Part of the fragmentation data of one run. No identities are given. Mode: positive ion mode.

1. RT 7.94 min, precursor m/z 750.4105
[
(709.383, 100)
(711.383, 56)
(710.385, 52)
(712.385, 20)
(713.387, 4)
(693.355, 2)
]

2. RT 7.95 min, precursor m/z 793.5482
[
(793.546, 100)
(511.285, 19)
(537.305, 5)
(617.508, 4)
(711.381, 3)
(512.292, 3)
(483.290, 2)
(753.346, 2)
(618.505, 2)
(467.289, 2)
(339.280, 2)
(709.378, 2)
(359.020, 1)
(755.366, 1)
]

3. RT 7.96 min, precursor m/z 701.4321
[
(645.370, 100)
(646.373, 45)
(535.430, 19)
(647.377, 10)
(197.058, 5)
(194.981, 4)
(158.939, 4)
(536.428, 4)
(226.934, 3)
(312.287, 3)
]

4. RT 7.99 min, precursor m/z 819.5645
[
(819.564, 100)
(816.532, 46)
(815.526, 17)
(537.301, 13)
(817.530, 12)
(533.267, 7)
(559.282, 5)
(538.306, 4)
(534.268, 4)
(509.305, 2)
(561.288, 2)
(493.321, 2)
(643.539, 2)
]

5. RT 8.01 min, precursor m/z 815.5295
[
(815.531, 100)
(533.265, 18)
(537.304, 12)
(559.285, 9)
(339.277, 5)
(534.276, 3)
(538.297, 3)
(327.217, 2)
(560.295, 2)
(683.387, 2)
(797.519, 2)
(535.269, 1)
(301.199, 1)
(226.929, 1)
]

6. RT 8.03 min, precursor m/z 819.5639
[
(819.563, 100)
(816.535, 35)
(537.305, 18)
(815.525, 10)
(817.539, 10)
(643.527, 8)
(538.305, 7)
(533.264, 5)
(534.271, 3)
(559.284, 3)
(560.293, 3)
(539.310, 2)
(493.308, 2)
(509.305, 2)
]

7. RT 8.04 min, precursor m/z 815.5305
[
(815.531, 100)
(533.274, 15)
(537.303, 12)
(559.284, 8)
(226.931, 6)
(643.523, 6)
(534.272, 6)
(538.302, 5)
(339.281, 5)
(560.287, 4)
(509.308, 2)
(683.413, 2)
(301.201, 2)
(493.308, 2)
]

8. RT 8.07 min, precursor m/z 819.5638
[
(819.564, 100)
(816.534, 48)
(817.531, 25)
(537.304, 24)
(815.531, 18)
(533.265, 12)
(559.285, 11)
(560.290, 7)
(683.388, 6)
(643.531, 6)
(538.303, 5)
(561.286, 4)
(644.538, 4)
(684.395, 3)
]

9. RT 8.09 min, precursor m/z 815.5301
[
(815.531, 100)
(533.263, 19)
(559.286, 9)
(537.298, 8)
(534.273, 6)
(339.280, 4)
(220.988, 3)
(560.271, 3)
(301.198, 3)
(538.325, 3)
(327.220, 2)
(279.032, 2)
(511.281, 2)
(798.523, 2)
]

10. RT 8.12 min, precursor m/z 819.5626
[
(819.565, 100)
(816.532, 33)
(537.301, 22)
(817.532, 14)
(815.527, 12)
(538.302, 9)
(534.272, 5)
(643.526, 4)
(510.312, 4)
(533.271, 4)
]

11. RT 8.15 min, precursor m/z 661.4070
[
(194.983, 100)
(467.403, 20)
(661.405, 10)
(195.985, 9)
(123.014, 6)
(226.932, 6)
(196.987, 6)
(80.913, 5)
(468.410, 5)
(90.944, 5)
(216.907, 5)
(361.183, 4)
(341.260, 4)
(489.386, 4)
]

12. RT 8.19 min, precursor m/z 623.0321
[
(540.003, 100)
(623.032, 94)
(477.985, 34)
(558.014, 30)
(393.963, 24)
(475.989, 18)
(455.981, 18)
(413.969, 12)
(331.945, 11)
(351.952, 11)
(415.966, 10)
(457.975, 8)
(541.008, 7)
(289.930, 6)
]

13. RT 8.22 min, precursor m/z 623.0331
[
(540.004, 100)
(623.033, 95)
(477.987, 35)
(558.015, 35)
(393.964, 24)
(475.990, 22)
(455.982, 20)
(415.968, 19)
(541.006, 14)
(413.969, 12)
(331.942, 11)
(351.951, 8)
(289.930, 6)
(559.015, 5)
]

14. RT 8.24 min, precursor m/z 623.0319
[
(540.004, 100)
(623.032, 90)
(477.985, 41)
(558.017, 30)
(393.964, 28)
(475.990, 25)
(455.982, 17)
(413.973, 13)
(415.966, 12)
(331.944, 11)
(541.005, 9)
(351.948, 9)
(289.930, 8)
(269.921, 5)
]

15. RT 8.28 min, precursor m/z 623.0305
[
(540.004, 100)
(623.031, 94)
(477.986, 37)
(558.015, 30)
(475.991, 22)
(455.983, 22)
(393.962, 19)
(413.974, 14)
(415.965, 12)
(331.942, 12)
(541.004, 9)
(351.950, 7)
(373.958, 7)
(289.931, 6)
]

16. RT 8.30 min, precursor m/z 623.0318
[
(623.033, 100)
(540.003, 92)
(558.017, 39)
(477.984, 37)
(475.990, 21)
(393.964, 18)
(455.982, 17)
(413.970, 15)
(415.963, 11)
(331.943, 10)
(289.930, 9)
(541.006, 8)
(351.952, 6)
(373.959, 5)
]

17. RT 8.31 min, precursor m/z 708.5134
[
(551.326, 100)
(607.391, 92)
(495.263, 76)
(663.453, 61)
(608.391, 42)
(552.331, 35)
(664.456, 34)
(496.264, 25)
(439.199, 17)
(609.397, 8)
(553.340, 6)
(665.452, 5)
(383.132, 4)
(705.482, 4)
]

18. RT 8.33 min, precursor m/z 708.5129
[
(551.328, 100)
(607.392, 91)
(495.262, 73)
(663.456, 49)
(552.331, 35)
(664.459, 33)
(608.393, 30)
(496.266, 21)
(439.200, 12)
(609.399, 9)
(665.459, 7)
(553.337, 6)
(497.270, 4)
(437.181, 4)
]

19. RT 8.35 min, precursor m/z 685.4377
[
(685.437, 100)
]

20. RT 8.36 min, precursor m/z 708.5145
[
(607.391, 100)
(551.326, 100)
(495.262, 100)
(663.454, 82)
(664.458, 43)
(608.396, 42)
(552.329, 36)
(496.265, 35)
(439.201, 19)
(609.393, 11)
(665.454, 7)
(497.267, 6)
(553.330, 6)
(383.134, 4)
]

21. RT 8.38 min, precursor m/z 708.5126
[
(495.262, 100)
(607.390, 86)
(551.326, 84)
(663.452, 62)
(552.331, 46)
(608.394, 40)
(496.265, 38)
(664.459, 38)
(439.197, 20)
(609.394, 10)
(553.332, 9)
(665.469, 8)
(497.266, 7)
(440.198, 5)
]

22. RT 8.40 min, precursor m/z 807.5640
[
(807.562, 100)
(805.579, 29)
(511.285, 14)
(685.436, 13)
(551.322, 8)
(631.537, 8)
(686.436, 7)
(563.465, 6)
(523.336, 5)
(143.127, 5)
(512.290, 4)
(524.331, 3)
]

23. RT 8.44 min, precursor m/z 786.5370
[
(124.060, 100)
(551.326, 42)
(607.388, 33)
(122.069, 28)
(663.461, 24)
(495.262, 23)
(105.039, 21)
(608.399, 12)
(664.458, 12)
(552.325, 11)
(125.058, 9)
(439.196, 6)
(496.266, 6)
(563.451, 5)
]

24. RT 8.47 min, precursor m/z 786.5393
[
(124.059, 100)
(607.391, 54)
(551.330, 42)
(663.453, 40)
(122.069, 31)
(105.040, 27)
(495.263, 25)
(664.461, 21)
(608.396, 16)
(125.061, 13)
(552.331, 9)
(496.260, 8)
(563.459, 8)
(553.336, 7)
]

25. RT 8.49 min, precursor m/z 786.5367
[
(124.059, 100)
(607.388, 39)
(551.325, 38)
(122.069, 35)
(495.262, 27)
(663.457, 26)
(105.040, 24)
(608.389, 15)
(664.468, 14)
(552.332, 12)
(496.264, 10)
(563.462, 8)
(125.064, 7)
(439.200, 7)
]

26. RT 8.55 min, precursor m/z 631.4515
[
(563.463, 100)
(564.468, 41)
(90.945, 17)
(629.552, 6)
(299.250, 5)
(226.936, 4)
]

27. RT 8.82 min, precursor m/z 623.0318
[
(623.033, 100)
(540.005, 88)
(477.984, 38)
(558.015, 32)
(393.964, 21)
(475.987, 20)
(455.984, 20)
(413.967, 15)
(415.967, 10)
(331.942, 10)
(541.005, 10)
(290.915, 9)
(353.949, 8)
(125.965, 7)
]

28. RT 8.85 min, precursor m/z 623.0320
[
(540.003, 100)
(623.030, 100)
(477.985, 32)
(558.013, 25)
(393.961, 22)
(475.990, 19)
(455.981, 16)
(415.964, 11)
(289.938, 9)
(413.971, 8)
(351.950, 7)
(541.008, 7)
(226.935, 6)
(620.711, 6)
]

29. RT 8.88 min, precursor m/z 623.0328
[
(540.004, 100)
(623.031, 100)
(477.984, 37)
(558.016, 36)
(393.963, 24)
(475.990, 24)
(415.966, 22)
(455.979, 22)
(413.968, 18)
(351.953, 16)
(541.006, 13)
(331.945, 9)
(289.928, 9)
(395.959, 9)
]

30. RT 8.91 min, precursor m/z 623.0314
[
(540.004, 100)
(623.032, 96)
(477.985, 45)
(558.011, 36)
(475.990, 26)
(393.964, 19)
(455.983, 15)
(331.942, 14)
(413.973, 13)
(541.003, 12)
(415.966, 11)
(226.934, 11)
(457.981, 9)
(351.950, 8)
]

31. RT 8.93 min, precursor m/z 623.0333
[
(540.003, 100)
(623.030, 86)
(558.017, 39)
(477.985, 31)
(475.988, 20)
(393.962, 19)
(413.971, 17)
(455.981, 17)
(331.943, 12)
(620.708, 12)
(415.965, 11)
(289.932, 8)
(541.011, 8)
(351.952, 7)
]

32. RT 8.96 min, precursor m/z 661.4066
[
(194.983, 100)
(467.407, 23)
(158.942, 21)
(661.402, 16)
(226.935, 13)
(495.262, 13)
(468.406, 12)
(136.035, 11)
(496.271, 7)
(551.326, 6)
(195.985, 6)
(309.265, 5)
(552.325, 5)
(216.902, 4)
]

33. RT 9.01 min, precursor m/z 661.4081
[
(194.983, 100)
(226.933, 16)
(158.941, 14)
(467.405, 12)
(495.270, 12)
(661.408, 11)
(468.406, 10)
(216.904, 8)
(551.327, 7)
(90.942, 7)
(136.036, 5)
(195.988, 5)
(607.396, 5)
(439.195, 5)
]

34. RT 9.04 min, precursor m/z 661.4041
[
(194.983, 100)
(467.404, 17)
(661.407, 11)
(158.940, 11)
(226.933, 9)
(495.263, 8)
(468.411, 7)
(496.269, 7)
(489.387, 7)
(216.904, 6)
(136.036, 4)
(90.945, 4)
(195.986, 4)
(591.496, 3)
]

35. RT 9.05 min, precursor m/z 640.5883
[
(283.249, 100)
(311.283, 39)
(255.216, 22)
(284.253, 19)
(640.589, 18)
(467.405, 13)
(312.285, 8)
(226.933, 7)
(256.217, 5)
(158.941, 5)
(269.230, 4)
(423.184, 4)
(196.975, 3)
(437.178, 3)
]

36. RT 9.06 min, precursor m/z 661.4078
[
(194.983, 100)
(467.409, 28)
(661.405, 11)
(158.940, 9)
(551.325, 8)
(495.263, 8)
(607.398, 7)
(468.416, 7)
(226.932, 5)
(490.392, 5)
(196.974, 4)
(176.969, 4)
(489.390, 4)
(401.199, 4)
]

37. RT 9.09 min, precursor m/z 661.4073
[
(194.982, 100)
(467.404, 27)
(226.935, 15)
(495.261, 10)
(661.405, 10)
(468.404, 9)
(551.324, 5)
(489.383, 5)
(218.900, 5)
(439.208, 4)
(136.036, 4)
(195.987, 4)
(80.914, 4)
(591.499, 4)
]

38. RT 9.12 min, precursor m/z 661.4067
[
(194.983, 100)
(467.405, 19)
(661.406, 12)
(495.263, 10)
(226.935, 8)
(468.405, 7)
(95.054, 4)
(489.387, 4)
(136.035, 4)
(158.940, 3)
(439.196, 3)
(496.263, 3)
(196.982, 3)
(591.499, 3)
]

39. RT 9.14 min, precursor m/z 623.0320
[
(540.004, 100)
(623.031, 88)
(477.986, 38)
(558.015, 32)
(393.964, 25)
(455.982, 22)
(475.988, 20)
(413.971, 15)
(331.944, 14)
(541.007, 13)
(415.965, 12)
(351.952, 8)
(289.930, 8)
(457.977, 7)
]

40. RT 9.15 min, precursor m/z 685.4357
[
(685.436, 100)
(198.955, 83)
(683.387, 67)
(216.967, 15)
(216.906, 10)
(194.981, 9)
(419.174, 6)
(226.936, 4)
(158.944, 4)
(311.289, 4)
(494.426, 4)
(184.869, 3)
(475.238, 3)
(682.274, 3)
]

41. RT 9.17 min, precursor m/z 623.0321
[
(540.003, 100)
(623.032, 84)
(477.985, 42)
(558.016, 39)
(393.962, 26)
(475.988, 23)
(455.982, 20)
(331.943, 15)
(413.972, 15)
(415.966, 14)
(351.952, 9)
(541.003, 9)
(457.977, 8)
(289.930, 8)
]

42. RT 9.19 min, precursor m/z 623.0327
[
(540.004, 100)
(623.031, 91)
(477.985, 45)
(558.015, 33)
(475.990, 29)
(393.963, 21)
(455.979, 20)
(413.970, 16)
(331.942, 13)
(415.966, 12)
(541.006, 11)
(351.950, 10)
(289.931, 6)
(457.979, 5)
]

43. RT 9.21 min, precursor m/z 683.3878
[
(683.387, 100)
(198.955, 72)
(216.967, 13)
(419.172, 11)
(226.935, 11)
(158.942, 8)
(216.905, 7)
(441.155, 7)
(184.867, 6)
(194.983, 6)
(243.926, 5)
(287.181, 5)
(176.969, 4)
(311.292, 4)
]

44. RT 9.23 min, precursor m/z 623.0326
[
(540.002, 100)
(623.032, 96)
(477.986, 34)
(558.013, 30)
(475.989, 22)
(393.964, 21)
(455.982, 18)
(413.971, 12)
(541.005, 11)
(289.929, 9)
(415.966, 9)
(351.951, 9)
(331.945, 8)
(457.976, 6)
]

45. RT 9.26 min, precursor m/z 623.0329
[
(623.032, 100)
(540.003, 94)
(477.985, 42)
(558.016, 36)
(393.964, 27)
(475.990, 23)
(455.983, 19)
(415.967, 15)
(413.971, 11)
(331.944, 10)
(351.951, 10)
(541.010, 9)
(289.930, 8)
(226.934, 7)
]

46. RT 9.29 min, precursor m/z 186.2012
[
(186.200, 100)
(74.062, 21)
(184.073, 6)
]

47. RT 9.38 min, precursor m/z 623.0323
[
(540.004, 100)
(623.032, 90)
(477.985, 38)
(558.015, 32)
(393.964, 26)
(455.983, 22)
(475.990, 22)
(413.970, 17)
(331.943, 14)
(415.965, 13)
(541.006, 10)
(351.951, 9)
(289.931, 7)
(457.979, 6)
]

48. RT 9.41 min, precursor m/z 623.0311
[
(540.004, 100)
(623.031, 91)
(477.985, 38)
(558.014, 31)
(475.989, 23)
(393.964, 23)
(455.983, 21)
(415.965, 16)
(413.971, 15)
(331.944, 13)
(351.950, 11)
(541.005, 10)
(289.932, 7)
(457.979, 6)
]

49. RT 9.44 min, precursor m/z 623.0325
[
(540.004, 100)
(623.032, 90)
(477.985, 35)
(558.015, 33)
(393.964, 22)
(475.990, 21)
(455.982, 19)
(415.965, 15)
(413.971, 14)
(331.943, 12)
(351.951, 11)
(541.005, 10)
(289.931, 8)
(457.978, 7)
]

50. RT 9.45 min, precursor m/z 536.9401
[
(263.125, 100)
(129.076, 38)
(226.138, 28)
(70.030, 20)
(264.128, 19)
(84.049, 18)
(389.177, 16)
(169.111, 16)
(217.116, 15)
(166.063, 14)
(136.052, 13)
(197.107, 12)
(389.209, 10)
(371.199, 9)
]

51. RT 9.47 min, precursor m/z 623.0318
[
(540.004, 100)
(623.032, 95)
(477.986, 40)
(558.015, 30)
(393.965, 22)
(475.988, 22)
(455.983, 21)
(415.966, 15)
(413.972, 15)
(331.944, 12)
(541.007, 10)
(351.953, 9)
(289.930, 6)
(457.979, 5)
]

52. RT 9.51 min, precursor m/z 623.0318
[
(540.004, 100)
(623.031, 91)
(477.985, 38)
(558.013, 36)
(393.963, 23)
(475.990, 22)
(455.982, 18)
(415.966, 14)
(413.971, 14)
(331.944, 14)
(351.950, 9)
(541.006, 9)
(457.979, 6)
(353.946, 6)
]

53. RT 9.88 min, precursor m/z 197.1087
[
(154.049, 100)
(124.084, 47)
(197.109, 38)
(98.029, 38)
(70.030, 30)
(169.111, 19)
(141.114, 11)
(100.047, 11)
(72.046, 9)
(153.042, 9)
(111.996, 8)
(155.054, 6)
(138.936, 5)
(195.092, 4)
]

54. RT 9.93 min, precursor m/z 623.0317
[
(540.003, 100)
(623.031, 96)
(477.984, 36)
(558.014, 33)
(393.963, 23)
(475.989, 21)
(455.982, 15)
(415.966, 13)
(331.944, 12)
(413.970, 11)
(351.951, 8)
(541.007, 8)
(457.980, 7)
(289.929, 7)
]

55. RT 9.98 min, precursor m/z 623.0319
[
(540.004, 100)
(623.032, 92)
(477.985, 38)
(558.015, 33)
(475.989, 23)
(393.963, 22)
(455.983, 19)
(413.969, 15)
(415.966, 14)
(331.944, 10)
(541.005, 9)
(351.951, 9)
(289.930, 6)
(457.977, 6)
]

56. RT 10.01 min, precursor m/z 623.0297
[
(540.002, 100)
(623.030, 89)
(477.984, 40)
(558.014, 35)
(393.962, 26)
(475.988, 24)
(455.982, 21)
(415.965, 16)
(413.969, 14)
(331.943, 14)
(351.950, 10)
(541.005, 9)
(289.928, 7)
(457.977, 7)
]

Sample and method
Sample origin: Micrococcus sp.
Instrument: impact HD
Medium: TSB
Extract: SPE HLB, 100% MeOH elution
Setting: human skin isolate
Material: culture extract of skin isolate
Dataset: Human Skin Microbiome Isolates
